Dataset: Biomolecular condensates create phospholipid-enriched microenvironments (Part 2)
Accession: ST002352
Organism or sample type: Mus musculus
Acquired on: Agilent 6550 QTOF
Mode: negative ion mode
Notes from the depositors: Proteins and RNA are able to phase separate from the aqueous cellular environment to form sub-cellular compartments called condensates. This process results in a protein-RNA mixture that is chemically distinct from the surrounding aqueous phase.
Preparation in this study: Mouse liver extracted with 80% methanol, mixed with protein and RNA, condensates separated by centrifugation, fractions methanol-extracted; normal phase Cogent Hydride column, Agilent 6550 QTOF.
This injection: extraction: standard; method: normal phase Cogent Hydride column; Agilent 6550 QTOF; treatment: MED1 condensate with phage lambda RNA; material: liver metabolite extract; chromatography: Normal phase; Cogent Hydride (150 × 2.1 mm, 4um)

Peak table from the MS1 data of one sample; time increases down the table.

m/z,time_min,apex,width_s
512.910,22.87,2.4e4,115
427.883,22.87,2.1e4,83
560.864,22.87,2.1e4,86
285.961,22.87,1.9e4,61
564.856,22.87,1.8e4,76
375.396,22.87,1.5e4,71
662.837,22.87,1.3e4,74
814.811,22.87,1.2e4,63
531.860,22.87,1.2e4,50
200.953,22.87,1.2e4,85
261.919,22.87,1.1e4,71
812.811,22.87,1.1e4,68
585.862,22.87,1.1e4,65
595.845,22.87,1.0e4,38
214.968,22.87,9.2e3,24
201.990,22.87,8.9e3,18
666.832,22.89,4.2e4,126
188.972,22.89,2.5e4,128
311.903,22.89,2.4e4,117
605.861,22.89,2.4e4,92
353.910,22.89,2.2e4,93
375.904,22.89,1.9e4,85
709.835,22.89,1.9e4,80
509.879,22.89,1.8e4,94
440.382,22.89,1.7e4,70
468.904,22.89,1.5e4,81
304.963,22.89,1.3e4,75
650.825,22.89,1.3e4,69
661.839,22.89,1.1e4,43
470.367,22.89,1.1e4,25
760.811,22.89,9.2e3,20
261.956,22.89,8.2e3,29
590.853,22.90,4.6e4,128
365.930,22.90,3.7e4,152
285.989,22.90,3.1e4,80
603.868,22.90,2.4e4,104
606.862,22.90,2.2e4,93
420.918,22.90,2.1e4,117
501.374,22.90,1.9e4,64
794.807,22.90,1.8e4,86
496.902,22.90,1.8e4,96
569.848,22.90,1.5e4,77
407.903,22.90,1.5e4,94
449.386,22.90,1.5e4,64
813.811,22.90,1.4e4,73
768.811,22.90,1.2e4,70
704.846,22.90,1.1e4,66
388.894,22.90,1.1e4,45
674.821,22.90,1.0e4,42
96.977,22.90,1.0e4,80
658.336,22.90,9.1e3,20
753.801,22.90,8.6e3,20
540.860,22.90,8.4e3,20
718.828,22.90,8.2e3,18
532.862,22.90,8.1e3,21
665.835,22.92,3.7e4,120
558.863,22.92,2.3e4,94
546.847,22.92,2.1e4,78
770.806,22.92,2.1e4,74
710.836,22.92,1.6e4,77
397.867,22.92,1.5e4,64
679.848,22.92,1.2e4,71
751.802,22.92,1.2e4,63
414.879,22.92,1.1e4,46
583.849,22.92,1.1e4,33
596.844,22.92,1.0e4,46
155.948,22.92,1.0e4,72
388.395,22.92,9.4e3,36
552.363,22.92,9.2e3,28
457.876,22.92,8.6e3,8
681.844,22.92,8.5e3,36
581.938,22.92,8.4e3,24
815.809,22.92,7.7e3,20
109.997,22.92,7.5e3,12
293.892,22.93,3.4e4,160
487.878,22.93,2.7e4,103
563.858,22.93,2.6e4,98
366.928,22.93,2.5e4,124
479.872,22.93,1.7e4,62
374.899,22.93,1.2e4,45
709.322,22.93,1.2e4,43
491.870,22.93,1.1e4,53
717.827,22.93,9.7e3,49
242.963,22.93,9.4e3,11
480.876,22.93,8.9e3,36
622.830,22.93,8.6e3,21
716.829,22.93,8.5e3,21
554.865,22.93,8.5e3,22
783.821,22.93,8.1e3,16
648.331,22.93,7.8e3,15
916.785,22.93,6.9e3,10
761.310,22.93,6.6e3,12
636.837,22.93,6.6e3,9
586.860,22.95,4.7e4,119
247.941,22.95,3.5e4,136
363.933,22.95,3.4e4,149
690.834,22.95,2.9e4,108
604.862,22.95,2.3e4,94
705.845,22.95,2.0e4,92
157.001,22.95,1.6e4,108
542.856,22.95,1.5e4,73
575.874,22.95,1.4e4,78
582.848,22.95,1.2e4,22
443.873,22.95,1.2e4,54
612.855,22.95,1.1e4,72
810.816,22.95,1.1e4,72
530.875,22.95,9.6e3,71
750.807,22.95,7.3e3,11
620.871,22.95,7.2e3,14
700.818,22.95,7.0e3,14
602.869,22.97,4.6e4,128
561.861,22.97,4.3e4,146
378.913,22.97,4.2e4,139
174.956,22.97,3.8e4,223
168.964,22.97,3.2e4,166
453.892,22.97,3.0e4,120
275.936,22.97,2.6e4,118
466.870,22.97,2.2e4,79
649.823,22.97,2.0e4,80
769.809,22.97,1.9e4,75
557.865,22.97,1.6e4,78
707.840,22.97,1.6e4,79
438.882,22.97,1.5e4,81
600.874,22.97,1.5e4,84
492.369,22.97,1.4e4,58
384.901,22.97,1.2e4,67
398.865,22.97,9.8e3,33
611.856,22.97,8.9e3,19
347.935,22.97,7.1e3,10
419.378,22.97,6.9e3,13
667.832,22.98,2.1e4,74
363.897,22.98,2.0e4,101
510.878,22.98,1.7e4,98
511.913,22.98,1.6e4,92
449.895,22.98,1.5e4,11
798.801,22.98,1.3e4,75
518.852,22.98,1.3e4,63
529.886,22.98,1.2e4,85
752.800,22.98,1.2e4,57
324.918,22.98,1.2e4,74
502.373,22.98,1.2e4,46
366.391,22.98,1.1e4,39
168.989,22.98,1.0e4,11
329.923,22.98,9.3e3,69
604.350,22.98,9.0e3,25
686.824,22.98,8.2e3,10
547.851,22.98,7.3e3,14
467.908,22.98,6.7e3,11
570.845,23.00,1.7e4,73
488.876,23.00,1.5e4,68
410.884,23.00,1.4e4,75
541.905,23.00,1.4e4,89
457.881,23.00,9.5e3,26
673.825,23.00,9.4e3,42
656.338,23.00,8.3e3,19
670.833,23.00,7.8e3,13
572.863,23.00,7.7e3,10
199.954,23.00,7.6e3,6
551.863,23.00,7.6e3,15
435.889,23.00,6.3e3,8
294.890,23.02,2.7e4,125
553.361,23.02,1.7e4,75
449.886,23.02,1.4e4,9
899.779,23.02,1.3e4,64
410.935,23.02,1.3e4,82
366.891,23.02,1.3e4,58
592.850,23.02,1.2e4,59
809.818,23.02,1.1e4,67
607.862,23.02,9.8e3,52
596.343,23.02,9.2e3,27
644.835,23.02,8.7e3,21
434.391,23.02,7.6e3,23
634.843,23.02,7.3e3,17
173.958,23.04,4.3e4,231
248.939,23.04,2.8e4,129
312.903,23.04,2.1e4,109
426.884,23.04,1.4e4,21
291.948,23.04,1.4e4,75
761.810,23.04,8.4e3,17
514.890,23.04,7.4e3,9
397.398,23.04,7.3e3,10
156.946,23.04,6.9e3,19
448.388,23.04,6.9e3,10
601.872,23.05,3.8e4,129
427.383,23.05,2.0e4,70
664.837,23.05,2.0e4,75
708.835,23.05,1.6e4,79
613.853,23.05,1.5e4,88
426.907,23.05,1.2e4,21
404.907,23.05,1.1e4,63
422.951,23.05,1.0e4,78
502.883,23.05,1.0e4,47
500.376,23.05,9.0e3,28
95.980,23.05,8.7e3,11
426.386,23.05,6.7e3,6
464.924,23.05,6.6e3,10
795.805,23.07,3.2e4,104
796.803,23.07,3.1e4,110
407.940,23.07,3.1e4,131
616.880,23.07,1.4e4,81
